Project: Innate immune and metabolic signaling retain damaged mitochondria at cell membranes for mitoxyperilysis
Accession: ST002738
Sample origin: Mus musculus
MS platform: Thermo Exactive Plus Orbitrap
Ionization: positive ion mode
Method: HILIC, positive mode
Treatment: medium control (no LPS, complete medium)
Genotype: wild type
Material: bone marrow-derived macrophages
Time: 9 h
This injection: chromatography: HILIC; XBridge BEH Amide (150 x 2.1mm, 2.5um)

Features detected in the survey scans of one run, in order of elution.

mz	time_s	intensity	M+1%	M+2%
295.2621	53	5.5e5	-	-
126.0934	53	5.3e5	-	-
152.0452	53	4.6e5	-	-
147.0788	53	4.6e5	-	-
84.0443	53	3.8e5	-	-
189.1131	53	2.6e5	-	-
200.0927	53	2.5e5	-	-
74.0901	53	2.3e5	-	-
83.0494	55	7.0e5	-	-
72.0443	57	5.9e5	-	-
68.0367	57	2.3e5	-	-
153.0769	60	4.1e5	-	-
109.0759	60	2.7e5	-	-
312.2885	62	1.3e6	-	-
171.1853	62	4.3e5	-	-
186.1962	62	3.8e5	-	-
193.0717	62	1.9e5	-	-
166.1085	64	9.9e5	-	-
74.1131	64	8.7e5	-	-
146.1537	64	2.6e5	-	-
69.0699	64	2.0e5	-	-
124.1012	64	1.8e5	-	-
124.1230	66	4.5e5	-	-
82.0719	66	2.4e5	-	-
180.0958	69	4.6e5	-	-
270.2500	69	3.8e5	-	-
241.1580	69	2.2e5	-	-
298.2811	76	1.3e6	-	-
74.1131	76	8.4e5	-	-
124.0504	78	1.3e6	-	-
238.2271	78	9.5e5	-	-
74.1136	78	7.2e5	-	-
191.0924	78	2.5e5	-	-
123.1165	78	2.0e5	-	-
139.0024	78	2.0e5	-	-
124.1117	80	1.7e6	-	-
74.0796	80	9.9e5	-	-
74.1030	80	5.9e5	-	-
143.1258	80	2.1e5	-	-
119.1259	80	2.1e5	-	-
344.2135	82	1.8e5	-	-
124.0763	85	1.6e6	-	-
82.0481	85	1.5e6	-	-
138.1024	85	1.4e6	-	-
149.0946	85	1.3e6	-	-
150.1024	85	1.3e6	-	-
83.0494	85	7.7e5	-	-
97.0634	85	4.3e5	-	-
68.0325	85	2.4e5	-	-
226.1181	85	2.1e5	-	-
166.0802	85	2.0e5	-	-
433.3300	87	2.4e5	-	-
124.1017	87	2.0e5	-	-
102.0742	87	2.0e5	-	-
142.1418	89	5.1e5	-	-
137.0820	92	1.1e6	-	-
175.0976	92	3.4e5	-	-
93.0446	92	3.2e5	-	-
153.1132	92	2.2e5	-	-
74.1131	94	8.8e5	-	-
140.0772	94	4.0e5	-	-
109.0759	94	3.4e5	-	-
100.0868	94	2.1e5	-	-
180.1002	94	1.9e5	-	-
229.1904	96	2.6e5	-	-
211.1994	98	8.7e5	-	-
271.2048	98	2.5e5	-	-
138.0979	98	2.4e5	-	-
73.0284	98	2.4e5	-	-
138.0660	101	1.4e6	-	-
113.0708	101	1.1e6	-	-
145.1221	101	9.9e5	-	-
95.0239	101	7.6e5	-	-
79.0290	101	6.1e5	-	-
111.0664	101	5.6e5	-	-
126.0933	101	5.3e5	-	-
169.0842	101	3.1e5	-	-
82.0331	101	2.1e5	-	-
123.0435	101	2.0e5	-	-
136.0504	101	2.0e5	-	-
70.0400	101	1.9e5	-	-
180.1128	101	1.8e5	-	-
124.0504	103	1.3e6	-	-
126.0660	103	1.2e6	-	-
181.1081	103	1.0e6	-	-
96.0555	103	7.3e5	-	-
69.0447	103	5.5e5	-	-
108.0680	103	5.4e5	-	-
257.1892	103	4.6e5	-	-
200.0927	103	2.9e5	-	-
71.0603	103	2.8e5	-	-
108.0555	103	2.7e5	-	-
154.0609	103	2.5e5	-	-
124.0721	103	2.4e5	-	-
127.0500	103	2.1e5	-	-
166.0608	103	1.8e5	-	-
154.0972	105	7.2e5	-	-
97.0395	105	3.5e5	-	-
74.0893	105	3.4e5	-	-
220.1187	105	3.3e5	-	-
213.2150	105	2.0e5	-	-
136.0868	107	2.1e6	-	-
269.2467	107	1.8e6	-	-
156.0766	107	1.6e6	8	-
164.1010	107	1.3e6	-	-
74.1129	107	8.5e5	-	-
245.1892	107	3.0e5	-	-
282.1802	107	2.9e5	-	-
371.3142	107	2.5e5	-	-
263.2361	107	2.5e5	-	-
74.0797	110	8.8e5	-	-
74.0902	110	2.5e5	-	-
217.1192	112	2.9e5	-	-
74.1131	114	8.9e5	-	-
126.0934	114	4.9e5	-	-
125.0837	117	2.5e6	-	-
169.1696	117	1.5e6	-	-
74.1131	117	8.4e5	-	-
208.1804	117	7.1e5	-	-
74.0894	117	2.9e5	-	-
168.0895	117	2.0e5	-	-
123.1166	117	1.9e5	-	-
68.0495	119	2.5e6	7	-
112.0630	119	2.0e6	-	-
100.0392	119	1.3e6	-	-
140.0578	119	8.0e5	-	-
83.0495	119	7.6e5	-	-
84.0807	119	6.0e5	-	-
95.0854	119	3.6e5	-	-
162.0853	119	2.9e5	-	-
83.0364	119	2.5e5	-	-
111.0803	119	2.4e5	-	-
99.0439	119	1.8e5	-	-
124.0505	121	1.1e6	-	-
66.0339	121	5.9e5	-	-
111.0790	121	5.4e5	-	-
74.0892	121	4.8e5	-	-
229.1581	121	3.4e5	-	-
109.0759	121	3.1e5	-	-
124.0717	121	2.8e5	-	-
82.0327	121	2.5e5	-	-
259.2048	121	2.2e5	-	-
226.1908	121	1.9e5	-	-
153.0894	121	1.9e5	-	-
111.0551	123	3.3e5	-	-
152.0816	123	2.7e5	-	-
168.1574	126	6.8e5	-	-
126.0934	126	5.0e5	-	-
240.2427	126	1.9e5	-	-
182.1649	128	2.3e6	-	-
96.0806	128	1.3e6	9	-
173.2010	128	1.1e6	-	-
238.2271	128	8.6e5	-	-
209.1937	128	3.2e5	-	-
74.1044	128	2.2e5	-	-
170.1730	128	2.1e5	-	-
88.0949	128	1.8e5	-	-
196.1805	130	5.1e5	-	-
145.1414	130	4.6e5	-	-
71.0621	130	2.1e5	-	-
74.0793	133	8.9e5	-	-
158.1173	133	8.1e5	-	-
74.1029	133	6.1e5	-	-
184.1523	133	2.3e5	-	-
74.1129	135	8.3e5	-	-
160.1330	135	4.8e5	-	-
74.1035	135	4.5e5	-	-
335.1988	135	2.8e5	-	-
74.1144	135	1.9e5	-	-
74.0802	137	2.6e5	-	-
68.0324	137	1.9e5	-	-
413.3393	137	1.9e5	-	-
238.2271	139	8.9e5	-	-
201.1594	139	2.8e5	-	-
557.4330	139	2.0e5	-	-
74.1031	142	4.8e5	-	-
124.1013	142	1.9e5	-	-
72.0682	144	2.2e6	-	-
124.0505	144	1.0e6	-	-
74.0895	144	4.8e5	-	-
82.0327	144	2.1e5	-	-
74.0795	146	1.1e6	-	-
151.1309	146	2.0e5	-	-
349.1908	146	2.0e5	-	-
85.0588	148	2.3e5	-	-
74.0896	153	3.8e5	-	-
425.2090	153	2.5e5	-	-
124.1238	155	2.8e5	-	-
141.0850	158	4.2e5	-	-
94.0524	160	2.2e6	7	-
82.0481	160	2.0e6	-	-
112.0630	160	1.3e6	-	-
74.0793	160	9.0e5	-	-
170.1285	160	2.4e5	-	-
83.0495	162	6.5e5	-	-
111.0551	162	2.7e5	-	-
243.1736	164	4.5e5	-	-
74.1132	167	9.4e5	-	-
95.0602	167	8.6e5	-	-
74.0899	167	3.8e5	-	-
